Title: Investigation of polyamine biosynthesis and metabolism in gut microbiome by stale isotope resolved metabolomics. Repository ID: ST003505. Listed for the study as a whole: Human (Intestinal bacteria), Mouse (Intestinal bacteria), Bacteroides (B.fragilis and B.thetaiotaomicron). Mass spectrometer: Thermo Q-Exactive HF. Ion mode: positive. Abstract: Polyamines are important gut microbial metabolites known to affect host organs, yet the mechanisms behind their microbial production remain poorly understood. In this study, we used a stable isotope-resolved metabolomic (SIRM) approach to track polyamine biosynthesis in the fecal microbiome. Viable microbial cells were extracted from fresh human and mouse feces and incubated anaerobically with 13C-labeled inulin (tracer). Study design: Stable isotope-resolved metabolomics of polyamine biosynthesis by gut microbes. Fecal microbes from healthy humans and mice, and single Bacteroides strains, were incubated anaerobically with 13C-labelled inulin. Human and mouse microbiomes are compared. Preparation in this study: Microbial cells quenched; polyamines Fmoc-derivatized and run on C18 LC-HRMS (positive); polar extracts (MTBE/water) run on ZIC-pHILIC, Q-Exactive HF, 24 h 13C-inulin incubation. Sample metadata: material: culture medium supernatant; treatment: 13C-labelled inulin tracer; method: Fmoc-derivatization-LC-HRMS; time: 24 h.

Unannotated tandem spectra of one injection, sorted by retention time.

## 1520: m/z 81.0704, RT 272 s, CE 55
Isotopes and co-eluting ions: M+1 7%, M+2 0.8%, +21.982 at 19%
n  mass  relative abundance
1  53.003  2
2  53.039  17
3  54.043  2
4  55.055  2
5  65.039  3
6  66.047  3
7  79.055  70
8  81.070  100

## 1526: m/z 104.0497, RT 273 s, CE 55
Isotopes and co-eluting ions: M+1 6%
n  mass  relative abundance
1  51.024  1
2  53.039  10
3  55.019  1
4  77.039  1
5  81.034  1
6  95.050  14
7  96.053  1
8  104.050  100

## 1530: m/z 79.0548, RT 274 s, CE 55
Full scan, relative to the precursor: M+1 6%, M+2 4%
n  mass  relative abundance
1  50.016  1
2  51.024  3
3  53.039  34
4  54.043  1
5  55.019  2
6  61.011  4
7  62.019  1
8  63.998  13
9  77.039  4
10  79.055  100

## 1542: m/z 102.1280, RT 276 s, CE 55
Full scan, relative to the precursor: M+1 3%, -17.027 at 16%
n  mass  relative abundance
1  53.003  3
2  53.039  5
3  55.055  9
4  57.071  8
5  58.066  7
6  59.050  16
7  60.082  8
8  60.987  8
9  61.029  5
10  69.034  9
11  72.081  3
12  73.065  70
13  74.061  18
14  74.069  9
15  74.097  19
16  78.998  19
17  95.049  4
18  97.008  100
19  102.128  78

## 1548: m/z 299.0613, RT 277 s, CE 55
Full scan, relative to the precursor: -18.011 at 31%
n  mass  relative abundance
1  73.047  42
2  91.058  100
3  93.055  5
4  187.003  6
5  194.100  5
6  203.033  5
7  223.028  8
8  225.042  9
9  227.040  10
10  236.117  6
11  266.999  24
12  268.000  45
13  268.997  60
14  283.030  28
15  284.032  41
16  285.027  49
17  299.061  24

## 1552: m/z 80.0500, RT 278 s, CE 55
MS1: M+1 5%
n  mass  relative abundance
1  51.024  2
2  53.003  1
3  53.039  17
4  54.043  1
5  55.019  1
6  55.055  1
7  61.011  1
8  63.999  3
9  65.039  1
10  66.047  1
11  77.039  1
12  80.050  100

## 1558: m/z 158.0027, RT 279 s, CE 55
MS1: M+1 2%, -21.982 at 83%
n  mass  relative abundance
1  53.039  3
2  55.935  8
3  57.071  2
4  72.045  2
5  72.938  4
6  78.998  19
7  95.049  4
8  97.008  100
9  106.992  16
10  120.024  4
11  125.002  45

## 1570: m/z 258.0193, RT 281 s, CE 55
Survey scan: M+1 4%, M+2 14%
n  mass  relative abundance
1  58.996  2
2  62.052  4
3  74.007  49
4  74.052  10
5  86.097  3
6  88.067  5
7  89.006  3
8  89.025  4
9  90.967  5
10  105.001  48
11  107.994  23
12  118.023  4
13  118.032  7
14  119.036  4
15  120.039  100
16  168.945  5
17  173.029  6

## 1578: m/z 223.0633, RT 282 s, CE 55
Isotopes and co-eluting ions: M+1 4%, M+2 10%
n  mass  relative abundance
1  53.039  3
2  60.082  3
3  61.011  5
4  73.047  33
5  75.027  5
6  79.055  13
7  89.042  4
8  91.058  46
9  93.070  34
10  95.050  3
11  116.098  4
12  121.065  3
13  142.975  3
14  169.034  15
15  188.187  4
16  207.031  13
17  209.011  100
18  210.011  14
19  214.986  4

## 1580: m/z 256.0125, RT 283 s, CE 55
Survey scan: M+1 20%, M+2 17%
n  mass  relative abundance
1  60.045  2
2  72.045  8
3  74.007  48
4  84.081  5
5  86.060  5
6  88.022  4
7  89.006  3
8  90.967  5
9  105.001  43
10  107.994  24
11  116.016  6
12  118.032  100
13  119.036  14
14  150.066  6
15  168.944  6
16  173.029  10

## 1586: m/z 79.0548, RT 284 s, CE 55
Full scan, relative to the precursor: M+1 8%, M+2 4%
n  mass  relative abundance
1  50.016  1
2  51.024  4
3  53.039  36
4  54.043  1
5  55.019  2
6  61.011  5
7  62.019  1
8  63.998  14
9  77.039  5
10  79.055  100

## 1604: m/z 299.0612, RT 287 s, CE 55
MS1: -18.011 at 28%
n  mass  relative abundance
1  55.055  5
2  69.034  6
3  73.047  39
4  75.044  7
5  80.016  4
6  91.058  100
7  104.095  5
8  225.043  8
9  226.044  10
10  227.041  11
11  266.998  49
12  267.999  57
13  268.997  49
14  283.029  57
15  284.029  45
16  285.029  42
17  299.061  31

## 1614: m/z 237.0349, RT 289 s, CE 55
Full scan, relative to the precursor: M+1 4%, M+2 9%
n  mass  relative abundance
1  58.996  22
2  73.029  3
3  86.006  7
4  86.052  5
5  86.990  10
6  87.010  4
7  87.055  100
8  90.968  3
9  100.022  35
10  105.001  6
11  113.025  6
12  115.032  23
13  116.016  2
14  118.032  5
15  131.035  3
16  132.011  5
17  133.042  8
18  146.027  2
19  147.004  7
20  159.030  4
21  191.030  3
22  219.025  3

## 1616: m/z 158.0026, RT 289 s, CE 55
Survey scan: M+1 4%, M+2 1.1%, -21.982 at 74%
n  mass  relative abundance
1  53.039  3
2  55.935  9
3  57.071  2
4  60.987  2
5  72.045  2
6  72.938  3
7  78.998  21
8  95.050  3
9  97.008  100
10  106.992  17
11  120.024  4
12  125.002  44

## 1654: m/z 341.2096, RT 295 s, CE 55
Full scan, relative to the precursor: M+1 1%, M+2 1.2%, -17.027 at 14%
n  mass  relative abundance
1  73.048  12
2  98.078  13
3  113.097  21
4  128.116  16
5  138.095  22
6  139.103  22
7  141.119  20
8  143.134  16
9  153.114  32
10  154.122  97
11  156.138  14
12  157.114  17
13  167.127  12
14  168.133  61
15  169.141  65
16  170.117  13
17  183.120  52
18  184.128  15
19  184.160  100
20  195.148  13
21  197.132  13
22  213.158  62

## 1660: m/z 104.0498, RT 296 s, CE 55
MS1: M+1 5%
n  mass  relative abundance
1  51.024  1
2  53.039  10
3  77.039  1
4  81.034  1
5  95.049  13
6  97.008  1
7  104.050  100

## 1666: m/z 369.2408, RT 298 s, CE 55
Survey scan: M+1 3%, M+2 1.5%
n  mass  relative abundance
1  210.896  81
2  237.804  89
3  240.766  100
4  241.759  96

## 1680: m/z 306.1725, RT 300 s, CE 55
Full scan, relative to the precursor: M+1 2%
n  mass  relative abundance
1  98.078  12
2  113.097  18
3  138.095  52
4  139.103  44
5  141.119  16
6  152.106  26
7  153.114  45
8  154.122  100
9  157.114  9
10  165.111  8
11  167.125  16
12  168.102  17
13  168.133  62
14  169.141  59
15  179.121  10
16  182.115  10
17  183.120  62
18  184.129  18
19  184.160  66
20  195.148  13
21  197.132  14
22  213.158  37

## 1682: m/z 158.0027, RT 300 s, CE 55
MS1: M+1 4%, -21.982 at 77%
n  mass  relative abundance
1  53.039  4
2  55.935  8
3  57.071  3
4  60.987  2
5  67.055  2
6  72.045  3
7  72.938  4
8  78.998  22
9  95.049  5
10  97.008  100
11  106.992  17
12  120.024  4
13  125.002  44

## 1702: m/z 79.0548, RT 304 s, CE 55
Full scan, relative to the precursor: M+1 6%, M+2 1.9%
n  mass  relative abundance
1  50.016  1
2  51.024  4
3  53.039  35
4  54.043  1
5  55.019  1
6  61.011  3
7  62.019  1
8  63.998  12
9  77.039  4
10  79.055  100

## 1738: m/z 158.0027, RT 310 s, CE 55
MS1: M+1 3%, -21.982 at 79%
n  mass  relative abundance
1  53.039  3
2  55.935  8
3  57.071  2
4  60.987  2
5  72.045  3
6  72.938  4
7  78.998  18
8  95.049  4
9  97.008  100
10  106.992  17
11  120.024  4
12  125.002  45
13  148.018  2

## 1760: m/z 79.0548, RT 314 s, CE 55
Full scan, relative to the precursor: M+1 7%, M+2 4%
n  mass  relative abundance
1  50.016  2
2  51.024  3
3  53.039  31
4  54.043  1
5  55.019  1
6  61.011  4
7  62.019  1
8  63.998  12
9  72.938  1
10  77.039  5
11  79.055  100

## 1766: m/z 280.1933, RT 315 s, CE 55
n  mass  relative abundance
1  73.047  27
2  91.058  72
3  113.097  5
4  121.029  7
5  126.100  5
6  141.119  8
7  149.023  60
8  150.027  13
9  155.098  4
10  156.138  13
11  167.125  4
12  169.109  6
13  170.117  11
14  185.136  11
15  186.144  5
16  197.163  4
17  223.027  8
18  225.042  16
19  227.021  8
20  229.001  6
21  266.999  100
22  268.977  4

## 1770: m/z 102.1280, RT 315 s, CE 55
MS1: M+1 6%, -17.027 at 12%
n  mass  relative abundance
1  53.003  3
2  55.055  8
3  57.071  7
4  58.066  8
5  59.050  15
6  60.082  7
7  60.987  9
8  61.029  5
9  69.034  9
10  72.081  2
11  73.065  63
12  74.061  16
13  74.069  9
14  74.097  18
15  78.998  21
16  83.086  2
17  97.008  100
18  102.128  80

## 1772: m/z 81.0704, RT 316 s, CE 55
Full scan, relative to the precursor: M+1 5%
n  mass  relative abundance
1  53.003  2
2  53.039  15
3  54.043  1
4  65.039  3
5  66.047  3
6  79.055  69
7  81.070  100

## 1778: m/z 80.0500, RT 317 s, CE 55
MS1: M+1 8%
n  mass  relative abundance
1  50.016  1
2  51.024  1
3  53.003  1
4  53.039  17
5  54.043  1
6  61.011  1
7  63.998  4
8  65.039  1
9  66.047  1
10  77.039  2
11  80.050  100

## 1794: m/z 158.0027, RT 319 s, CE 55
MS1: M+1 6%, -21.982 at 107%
n  mass  relative abundance
1  53.039  5
2  55.935  7
3  57.034  2
4  57.071  3
5  72.045  4
6  72.938  3
7  78.998  16
8  95.049  7
9  97.008  100
10  106.992  16
11  120.024  4
12  125.002  46
13  130.065  2
14  148.018  3

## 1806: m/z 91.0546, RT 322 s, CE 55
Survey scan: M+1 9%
n  mass  relative abundance
1  65.039  16
2  91.055  100

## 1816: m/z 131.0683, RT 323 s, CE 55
n  mass  relative abundance
1  86.097  3
2  88.113  100
3  89.116  11
4  131.068  17

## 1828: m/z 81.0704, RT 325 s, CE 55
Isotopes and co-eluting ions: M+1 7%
n  mass  relative abundance
1  53.003  2
2  53.039  17
3  54.043  2
4  65.039  3
5  66.047  3
6  79.055  71
7  81.070  100

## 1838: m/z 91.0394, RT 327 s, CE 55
n  mass  relative abundance
1  65.039  100
2  66.043  3

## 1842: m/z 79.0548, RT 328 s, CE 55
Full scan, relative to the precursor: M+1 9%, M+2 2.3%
n  mass  relative abundance
1  50.016  1
2  51.024  5
3  53.039  36
4  54.043  1
5  55.019  2
6  61.011  4
7  62.019  1
8  63.998  12
9  77.039  4
10  79.055  100

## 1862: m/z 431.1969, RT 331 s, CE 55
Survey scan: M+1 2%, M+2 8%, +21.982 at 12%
n  mass  relative abundance
1  74.052  10
2  88.067  3
3  118.032  4
4  119.036  4
5  120.039  100
6  121.043  2

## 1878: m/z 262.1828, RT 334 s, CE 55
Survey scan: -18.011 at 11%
n  mass  relative abundance
1  85.075  16
2  98.078  44
3  100.094  20
4  113.097  64
5  114.073  15
6  126.100  53
7  128.116  22
8  129.092  16
9  139.103  20
10  140.111  20
11  141.119  86
12  154.122  28
13  155.098  27
14  156.138  100
15  167.126  28
16  170.117  33
17  171.157  33
18  181.137  17
19  185.136  78
20  186.145  22
21  197.164  15
22  215.174  19

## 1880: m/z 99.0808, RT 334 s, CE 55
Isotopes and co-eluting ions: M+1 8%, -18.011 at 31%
n  mass  relative abundance
1  53.039  4
2  55.055  19
3  57.034  5
4  79.055  25
5  81.070  100
6  82.074  4
7  99.081  17

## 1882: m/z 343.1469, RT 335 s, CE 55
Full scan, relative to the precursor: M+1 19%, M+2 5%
n  mass  relative abundance
1  58.066  6
2  74.024  67
3  102.055  100
4  103.059  2
5  178.077  37
6  179.085  88
7  180.089  9

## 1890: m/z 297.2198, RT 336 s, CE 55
n  mass  relative abundance
1  73.047  34
2  91.058  92
3  107.049  7
4  113.097  7
5  114.073  5
6  115.113  6
7  126.100  7
8  141.119  12
9  143.134  4
10  156.138  14
11  171.157  8
12  185.135  8
13  223.027  9
14  225.042  31
15  227.022  14
16  229.001  9
17  265.019  5
18  266.999  100
19  267.999  23
20  283.030  68
21  284.030  18
22  285.010  6

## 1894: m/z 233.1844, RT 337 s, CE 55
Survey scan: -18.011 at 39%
n  mass  relative abundance
1  59.068  14
2  72.072  14
3  85.075  24
4  87.091  16
5  98.078  39
6  100.094  31
7  113.097  61
8  115.113  21
9  126.100  47
10  128.116  35
11  139.103  21
12  140.110  15
13  141.119  100
14  143.134  16
15  153.114  15
16  154.122  19
17  155.130  24
18  156.138  54
19  157.114  24
20  169.141  12
21  171.157  93
22  186.176  20

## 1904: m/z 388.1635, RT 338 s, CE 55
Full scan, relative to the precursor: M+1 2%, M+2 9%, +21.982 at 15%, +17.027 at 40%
n  mass  relative abundance
1  102.028  28
2  113.097  45
3  126.100  34
4  138.095  36
5  139.103  49
6  141.119  66
7  153.114  29
8  154.122  97
9  156.138  100
10  157.114  59
11  166.118  33
12  167.126  56
13  168.133  27
14  169.141  38
15  170.117  36
16  171.075  41
17  182.145  76
18  183.121  71
19  185.136  54
20  198.139  29
21  201.113  37
22  211.143  44

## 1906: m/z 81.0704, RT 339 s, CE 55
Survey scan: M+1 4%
n  mass  relative abundance
1  53.003  2
2  53.039  17
3  55.055  2
4  65.039  4
5  66.047  2
6  79.055  71
7  81.070  100

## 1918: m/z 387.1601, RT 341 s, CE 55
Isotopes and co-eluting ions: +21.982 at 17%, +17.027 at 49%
n  mass  relative abundance
1  98.078  32
2  102.028  40
3  113.097  51
4  126.100  36
5  138.095  35
6  139.103  55
7  141.119  75
8  153.117  34
9  154.122  94
10  156.138  100
11  157.114  59
12  166.119  35
13  167.125  58
14  169.141  46
15  170.117  38
16  171.075  51
17  182.145  74
18  183.120  73
19  185.136  58
20  198.139  39
21  201.113  42
22  211.143  39

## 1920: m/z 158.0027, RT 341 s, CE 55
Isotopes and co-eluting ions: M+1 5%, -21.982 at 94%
n  mass  relative abundance
1  53.039  4
2  55.935  6
3  57.034  2
4  57.071  2
5  60.987  3
6  72.045  3
7  72.938  3
8  78.998  19
9  90.948  2
10  95.049  5
11  97.008  100
12  106.992  16
13  120.024  4
14  125.002  45
15  148.018  3

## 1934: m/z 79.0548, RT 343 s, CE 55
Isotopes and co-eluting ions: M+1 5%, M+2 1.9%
n  mass  relative abundance
1  50.016  1
2  51.024  4
3  53.039  33
4  54.043  1
5  55.019  2
6  61.011  4
7  62.019  1
8  63.999  14
9  77.039  5
10  79.055  100

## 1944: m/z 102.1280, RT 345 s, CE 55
n  mass  relative abundance
1  53.003  2
2  55.055  10
3  56.050  2
4  57.071  6
5  58.066  7
6  59.050  16
7  60.082  9
8  60.987  8
9  61.029  6
10  69.034  10
11  72.081  4
12  73.065  65
13  74.061  19
14  74.069  10
15  74.097  21
16  78.998  22
17  83.086  3
18  97.008  100
19  102.128  95

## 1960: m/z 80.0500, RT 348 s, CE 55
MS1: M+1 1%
n  mass  relative abundance
1  51.024  1
2  53.003  1
3  53.039  16
4  54.043  1
5  55.019  1
6  61.011  1
7  63.999  3
8  65.039  1
9  66.047  1
10  77.039  2
11  80.050  100

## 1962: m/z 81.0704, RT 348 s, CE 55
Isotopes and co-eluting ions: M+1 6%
n  mass  relative abundance
1  53.003  2
2  53.039  16
3  56.966  2
4  65.039  3
5  66.047  2
6  79.055  69
7  81.070  100

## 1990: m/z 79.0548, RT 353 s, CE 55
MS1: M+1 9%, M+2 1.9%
n  mass  relative abundance
1  50.016  1
2  51.024  4
3  53.039  36
4  54.043  1
5  55.019  1
6  61.011  4
7  62.019  1
8  63.998  13
9  77.039  4
10  79.055  100

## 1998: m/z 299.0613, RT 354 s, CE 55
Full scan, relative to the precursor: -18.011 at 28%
n  mass  relative abundance
1  73.047  41
2  91.058  100
3  93.055  11
4  121.011  10
5  206.231  5
6  225.043  20
7  226.043  5
8  227.041  7
9  229.019  8
10  266.998  55
11  267.998  46
12  268.996  57
13  283.030  45
14  284.030  44
15  285.030  40
16  299.062  22

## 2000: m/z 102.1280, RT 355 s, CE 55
n  mass  relative abundance
1  53.003  3
2  55.055  9
3  56.050  3
4  57.071  6
5  58.066  9
6  59.050  17
7  60.045  3
8  60.082  8
9  60.987  9
10  61.029  6
11  69.034  9
12  72.081  4
13  73.065  71
14  74.061  19
15  74.069  12
16  74.097  21
17  78.998  22
18  83.086  2
19  97.008  100
20  102.128  98

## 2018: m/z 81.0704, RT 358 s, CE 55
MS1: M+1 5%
n  mass  relative abundance
1  53.003  3
2  53.039  18
3  56.966  2
4  65.039  3
5  66.047  2
6  79.055  70
7  81.070  100

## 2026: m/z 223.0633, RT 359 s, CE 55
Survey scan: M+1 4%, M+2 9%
n  mass  relative abundance
1  58.066  4
2  61.011  3
3  73.047  39
4  78.035  3
5  79.055  14
6  91.058  57
7  93.070  44
8  95.050  4
9  119.050  4
10  121.065  5
11  125.031  3
12  149.023  6
13  165.055  4
14  167.201  3
15  169.035  12
16  190.999  4
17  204.058  3
18  207.032  7
19  209.011  100
20  210.011  14
21  214.986  5

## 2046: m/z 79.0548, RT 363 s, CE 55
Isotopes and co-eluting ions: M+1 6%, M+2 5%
n  mass  relative abundance
1  50.016  1
2  51.024  4
3  53.039  36
4  54.043  1
5  55.019  2
6  61.011  4
7  62.019  1
8  63.999  13
9  77.039  5
10  79.055  100

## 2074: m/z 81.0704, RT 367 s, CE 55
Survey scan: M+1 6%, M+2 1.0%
n  mass  relative abundance
1  53.003  3
2  53.039  18
3  65.039  2
4  66.047  3
5  79.055  70
6  81.070  100

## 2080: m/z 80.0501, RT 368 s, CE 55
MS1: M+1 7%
n  mass  relative abundance
1  50.016  1
2  51.024  1
3  53.003  1
4  53.039  17
5  54.043  1
6  55.019  1
7  61.011  1
8  63.999  3
9  65.039  1
10  66.047  1
11  77.039  1
12  80.050  100

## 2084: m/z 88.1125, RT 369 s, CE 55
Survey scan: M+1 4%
n  mass  relative abundance
1  57.034  2
2  61.029  100
3  69.071  3
4  70.066  4
5  71.050  2
6  72.045  3
7  88.112  9

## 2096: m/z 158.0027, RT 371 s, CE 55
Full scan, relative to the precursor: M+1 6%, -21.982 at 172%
n  mass  relative abundance
1  53.039  8
2  55.055  3
3  55.935  6
4  57.034  3
5  57.071  5
6  72.045  4
7  72.938  2
8  78.998  17
9  95.049  9
10  97.008  100
11  106.992  15
12  117.070  2
13  120.024  6
14  125.002  44
15  148.018  2

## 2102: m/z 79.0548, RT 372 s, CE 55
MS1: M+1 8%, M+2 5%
n  mass  relative abundance
1  50.016  1
2  51.024  5
3  53.039  34
4  54.043  1
5  55.019  2
6  61.011  4
7  62.019  1
8  63.998  12
9  77.039  5
10  79.055  100

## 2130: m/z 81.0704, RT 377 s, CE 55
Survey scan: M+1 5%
n  mass  relative abundance
1  53.003  3
2  53.039  16
3  54.043  2
4  55.055  2
5  56.966  2
6  65.039  3
7  66.047  3
8  79.055  72
9  81.070  100

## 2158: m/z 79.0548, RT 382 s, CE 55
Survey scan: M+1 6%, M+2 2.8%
n  mass  relative abundance
1  50.016  1
2  51.024  4
3  53.039  33
4  54.043  1
5  55.019  2
6  61.011  4
7  62.019  1
8  63.998  14
9  72.938  1
10  77.039  5
11  79.055  100

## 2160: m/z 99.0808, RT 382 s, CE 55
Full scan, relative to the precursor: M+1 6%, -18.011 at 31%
n  mass  relative abundance
1  53.039  4
2  55.055  17
3  57.034  4
4  79.055  27
5  81.070  100
6  82.074  5
7  99.081  16
